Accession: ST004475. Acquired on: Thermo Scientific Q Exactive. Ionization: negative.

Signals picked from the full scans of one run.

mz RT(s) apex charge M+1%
153.017 930 4.9e4 - -
166.062 930 4.7e4 - -
138.056 930 4.5e4 - -
153.067 930 4.5e4 - -
152.072 930 4.4e4 - -
104.035 930 4.3e4 - -
303.145 930 3.9e4 - -
121.073 930 3.7e4 - -
155.046 930 3.7e4 - -
112.015 930 3.6e4 - -
154.051 930 3.5e4 - -
170.082 930 3.4e4 - -
165.078 930 2.5e5 1 9
99.047 930 2.3e5 - -
123.056 930 2.3e5 - -
94.030 930 1.7e5 - -
129.077 930 1.7e5 - -
184.098 930 1.7e5 - -
95.025 930 1.6e5 - -
124.040 930 1.4e5 - -
97.041 930 1.3e5 - -
108.046 930 8.5e4 - -
151.051 930 8.5e4 - -
87.020 930 7.6e4 - -
122.061 930 7.2e4 - -
165.067 930 6.8e4 - -
138.067 930 6.2e4 - -
125.036 930 6.1e4 - -
139.051 930 5.9e4 - -
221.067 930 5.7e4 - -
132.057 930 5.5e4 - -
137.072 930 5.4e4 - -
137.083 930 5.3e4 - -
143.092 930 5.2e4 - -
157.108 930 5.1e4 - -
111.056 930 4.5e4 - -
115.051 930 4.4e4 - -
127.051 930 4.3e4 - -
152.083 930 4.3e4 - -
121.072 930 4.2e4 - -
152.092 930 3.7e4 - -
125.072 930 3.7e4 - -
113.036 930 3.4e4 - -
174.992 931 2.0e5 - -
102.056 931 1.6e5 - -
88.040 931 1.4e5 - -
132.982 931 4.1e4 - -
118.051 932 3.0e5 - -
130.051 932 2.5e5 - -
112.041 932 2.3e5 - -
92.034 932 1.5e5 - -
90.028 932 1.2e5 - -
191.056 932 9.9e4 - -
133.051 932 8.4e4 - -
83.001 932 7.7e4 - -
219.087 932 6.6e4 - -
166.087 932 6.2e4 - -
177.040 932 6.2e4 - -
120.987 932 6.0e4 - -
233.103 932 5.9e4 - -
141.030 932 5.4e4 - -
105.019 932 5.2e4 - -
169.051 932 5.0e4 - -
148.044 932 4.8e4 - -
99.020 932 4.8e4 - -
165.040 932 3.9e4 - -
114.056 932 3.8e4 - -
95.050 932 3.8e4 - -
175.025 932 3.6e4 - -
171.087 932 3.6e4 - -
99.926 933 1.6e5 - -
117.929 933 1.1e5 - -
217.836 933 7.1e4 - -
131.083 933 4.1e4 - -
293.176 933 3.1e5 - -
199.097 933 2.8e5 - -
224.165 933 2.8e5 - -
186.104 933 2.7e5 1 8
158.082 933 2.2e5 - -
164.072 933 1.9e5 - -
213.150 933 1.7e5 - -
172.098 933 1.7e5 - -
145.087 933 1.6e5 - -
297.243 933 1.4e5 - -
271.228 933 1.3e5 - -
145.098 933 1.2e5 - -
215.051 933 1.2e5 - -
99.045 933 1.2e5 - -
98.972 933 1.2e5 - -
352.213 933 1.1e5 - -
173.118 933 1.1e5 - -
143.916 933 1.1e5 - -
125.055 933 9.7e4 - -
167.071 933 8.1e4 - -
199.134 933 7.5e4 - -
257.139 933 7.0e4 - -
241.108 933 6.9e4 - -
187.134 933 6.5e4 - -
201.113 933 6.2e4 - -
227.129 933 5.8e4 - -
158.072 933 5.7e4 - -
114.934 933 5.3e4 - -
140.072 933 5.2e4 - -
92.025 933 5.1e4 - -
305.161 933 5.0e4 - -
235.181 933 4.9e4 - -
128.072 933 4.7e4 - -
140.035 933 4.7e4 - -
154.087 933 4.7e4 - -
239.129 933 4.6e4 - -
107.036 933 3.9e4 - -
172.106 933 3.7e4 - -
315.145 933 3.6e4 - -
179.071 933 3.6e4 - -
156.067 933 3.6e4 - -
317.160 933 3.5e4 - -
109.030 933 3.5e4 - -
134.895 934 2.1e5 - -
215.838 934 1.4e5 - -
173.009 934 6.8e4 - -
115.004 934 6.5e4 - -
179.056 934 6.3e4 - -
434.864 934 5.5e4 - -
254.959 934 5.3e4 - -
136.892 934 5.3e4 - -
205.035 934 5.0e4 - -
118.999 934 3.6e4 - -
189.040 934 3.5e4 - -
216.928 935 3.5e5 - -
159.965 935 1.8e5 - -
314.905 935 1.6e5 - -
140.964 935 1.2e5 - -
163.025 935 1.1e5 - -
198.918 935 8.1e4 - -
197.895 935 6.7e4 - -
274.872 935 5.6e4 - -
80.963 935 4.4e4 - -
114.936 935 3.7e5 - -
336.887 935 9.0e4 - -
412.882 935 8.4e4 - -
314.880 935 4.7e4 - -
158.925 935 4.4e4 - -
334.880 935 3.6e4 - -
456.846 935 3.4e4 - -
254.913 936 3.1e5 - -
292.923 936 1.5e5 - -
303.233 936 7.1e4 - -
128.045 936 4.6e4 - -
279.233 936 3.9e4 - -
168.043 936 3.7e4 - -
242.080 936 5.5e4 - -
236.903 936 5.3e4 - -
175.946 937 4.3e4 - -
140.977 937 4.2e4 - -
121.041 937 3.5e4 - -
234.914 938 6.2e4 - -
197.093 938 4.1e4 - -
97.000 939 2.3e5 - -
78.981 939 6.3e4 - -
96.940 939 1.2e5 - -
252.924 939 1.1e5 - -
78.937 939 3.3e4 - -
280.910 942 3.9e4 - -
118.993 944 5.0e4 - -
154.940 944 6.7e4 - -
96.960 945 3.6e5 - -
96.939 945 1.3e5 - -
224.166 945 7.1e4 - -
179.038 946 3.6e5 - -
301.217 947 5.1e4 - -
155.063 950 7.2e4 - -
95.010 950 4.5e4 - -
96.960 952 3.6e5 - -
173.957 953 4.1e4 - -
200.943 955 8.7e4 - -
269.212 955 1.0e5 - -
224.166 955 7.4e4 - -
271.228 955 7.1e4 - -
190.935 955 3.5e4 - -
221.155 955 3.4e4 - -
96.939 956 1.2e5 - -
140.964 956 1.1e5 - -
154.940 956 7.6e4 - -
94.951 956 4.9e4 - -
96.960 957 3.3e5 - -
173.957 957 4.5e4 - -
140.963 960 1.0e5 - -
154.940 960 7.8e4 - -
173.957 960 3.8e4 - -
293.997 961 6.6e4 - -
473.218 961 3.5e4 - -
294.993 963 2.7e5 - -
96.939 965 1.0e5 - -
98.025 966 2.8e5 - -
117.056 966 2.2e5 - -
116.035 966 1.2e5 - -
118.051 966 1.1e5 - -
92.034 966 9.0e4 - -
164.072 966 8.7e4 - -
191.113 966 4.9e4 - -
158.082 966 4.5e4 - -
144.067 966 4.5e4 - -
135.045 966 3.8e5 - -
139.097 966 2.7e5 - -
124.052 966 2.5e5 - -
165.078 966 2.5e5 - -
82.041 966 2.4e5 - -
108.046 966 2.2e5 - -
105.017 966 2.1e5 - -
132.057 966 2.0e5 - -
137.072 966 2.0e5 - -
111.057 966 1.7e5 - -
391.021 966 1.7e5 - -
99.047 966 1.6e5 - -
124.040 966 1.6e5 - -
157.108 966 1.6e5 - -
346.260 966 1.5e5 - -
138.067 966 1.4e5 - -
151.051 966 1.4e5 - -
151.061 966 1.3e5 - -
144.045 966 1.3e5 - -
150.056 966 1.3e5 - -
136.040 966 1.3e5 - -
118.030 966 1.3e5 - -
125.036 966 1.2e5 - -
97.041 966 1.1e5 - -
118.041 966 1.1e5 - -
269.212 966 1.1e5 - -
165.067 966 1.0e5 - -
150.067 966 9.6e4 - -
112.051 966 8.8e4 - -
104.021 966 8.8e4 - -
167.083 966 8.7e4 - -
122.061 966 8.0e4 - -
125.072 966 7.8e4 - -
221.155 966 7.7e4 - -
153.067 966 7.6e4 - -
171.087 966 7.3e4 - -
105.046 966 7.2e4 - -
137.061 966 7.1e4 - -
352.213 966 7.1e4 - -
152.083 966 7.1e4 - -
224.166 966 7.0e4 - -
143.092 966 6.8e4 - -
139.051 966 6.6e4 - -
141.067 966 6.2e4 - -
91.030 966 6.1e4 - -
196.073 966 5.8e4 - -
127.051 966 5.5e4 - -
138.056 966 5.3e4 - -
235.182 966 5.2e4 - -
155.083 966 5.2e4 - -
165.038 966 5.2e4 - -
271.228 966 5.1e4 - -
173.103 966 5.0e4 - -
175.118 966 4.9e4 - -
215.051 966 4.9e4 - -
148.063 966 4.8e4 - -
163.076 966 4.4e4 - -
166.062 966 4.0e4 - -
168.078 966 4.0e4 - -
97.000 968 1.0e5 - -
173.957 968 5.2e4 - -
96.960 969 3.7e5 - -
278.921 970 3.9e4 - -
98.974 974 5.7e4 - -
173.957 974 4.3e4 - -
98.025 975 2.8e5 - -
116.035 975 1.2e5 - -
92.034 975 1.0e5 - -
121.073 975 9.4e4 - -
118.051 975 8.9e4 - -
77.015 975 7.4e4 - -
130.051 975 7.2e4 - -
191.113 975 6.2e4 - -
144.067 975 5.5e4 - -
123.035 975 4.9e4 - -
120.987 975 4.5e4 - -
89.051 975 3.4e4 - -
76.970 976 1.6e5 - -
96.960 978 3.3e5 - -
130.061 983 3.0e5 - -
98.025 983 2.3e5 - -
116.035 983 1.1e5 - -
118.051 983 1.0e5 - -
92.034 983 9.9e4 - -
196.073 983 5.6e4 - -
77.015 983 5.2e4 - -
155.083 983 4.4e4 - -
104.035 983 4.1e4 - -
152.083 983 3.8e4 - -
96.960 984 3.3e5 - -
124.052 984 2.1e5 - -
164.072 984 1.1e5 - -
124.040 984 9.9e4 - -
165.078 984 8.8e4 - -
145.098 984 7.9e4 - -
155.063 984 7.4e4 - -
346.260 984 7.0e4 - -
191.113 984 6.7e4 - -
417.322 984 6.3e4 - -
159.103 984 6.1e4 - -
165.067 984 5.4e4 - -
125.036 984 5.1e4 - -
144.067 984 5.0e4 - -
139.051 984 5.0e4 - -
138.067 984 4.6e4 - -
197.093 984 4.4e4 - -
153.067 984 4.4e4 - -
166.062 984 3.7e4 - -
269.212 984 1.3e5 - -
297.243 984 8.8e4 - -
271.228 984 8.2e4 - -
224.166 984 6.9e4 - -
173.118 984 5.8e4 - -
158.082 984 5.3e4 - -
171.087 984 3.5e4 - -
140.963 986 1.0e5 - -
154.940 986 7.7e4 - -
94.951 986 5.3e4 - -
173.957 986 6.6e4 - -
96.960 987 3.2e5 - -
141.070 987 1.0e5 - -
97.000 987 8.2e4 - -
95.010 990 5.7e4 - -
97.000 991 8.8e4 - -
155.064 991 7.8e4 - -
141.071 991 1.1e5 - -
140.964 992 1.1e5 - -
96.939 992 9.0e4 - -
115.004 993 3.4e4 - -
111.020 994 3.7e5 - -
92.034 994 8.1e4 - -
155.064 994 8.0e4 - -
118.051 994 6.6e4 - -
77.015 994 4.2e4 - -
123.036 994 3.5e4 - -
165.078 994 1.2e5 - -
124.052 994 1.1e5 - -
346.260 994 7.8e4 - -
138.067 994 6.8e4 - -
221.067 994 5.8e4 - -
111.057 994 5.5e4 - -
157.108 994 5.3e4 - -
132.057 994 4.0e4 - -
152.083 994 3.9e4 - -
171.087 994 3.5e4 - -
271.228 995 5.1e4 - -
118.993 998 4.0e4 - -
165.078 999 9.5e4 - -
97.000 1000 8.0e4 - -
154.940 1004 8.1e4 - -
94.951 1004 6.1e4 - -
135.045 1007 1.6e5 - -
111.020 1007 3.9e5 - -
124.052 1007 3.1e5 - -
269.212 1007 1.8e5 - -
165.078 1007 1.7e5 - -
224.166 1007 1.6e5 - -
271.228 1007 1.5e5 - -
99.047 1007 1.5e5 - -
297.243 1007 1.3e5 - -
191.113 1007 1.1e5 - -
164.072 1007 1.1e5 - -
124.040 1007 1.0e5 - -
144.045 1007 9.8e4 - -
213.150 1007 9.4e4 - -
346.260 1007 8.4e4 - -
132.057 1007 8.0e4 - -
138.067 1007 7.8e4 - -
158.082 1007 7.5e4 - -
125.036 1007 6.9e4 - -
165.067 1007 6.5e4 - -
144.067 1007 6.4e4 - -
130.051 1007 6.3e4 - -
173.118 1007 6.1e4 - -
137.072 1007 6.1e4 - -
137.061 1007 5.9e4 - -
235.181 1007 5.9e4 - -
215.051 1007 5.7e4 - -
155.082 1007 5.4e4 - -
153.067 1007 5.3e4 - -
187.134 1007 4.8e4 - -
148.063 1007 4.3e4 - -
257.139 1007 3.4e4 - -
96.939 1010 8.1e4 - -
96.939 1011 7.8e4 - -
118.051 1017 6.4e4 - -
121.073 1017 6.1e4 - -
141.071 1023 8.8e4 - -
155.064 1023 6.7e4 - -
97.001 1023 6.2e4 - -
95.011 1023 4.6e4 - -
130.061 1025 2.8e5 - -
124.052 1025 2.1e5 - -
269.212 1025 1.4e5 - -
165.078 1025 1.4e5 - -
135.045 1025 1.3e5 - -
140.963 1025 1.1e5 - -
271.228 1025 1.1e5 - -
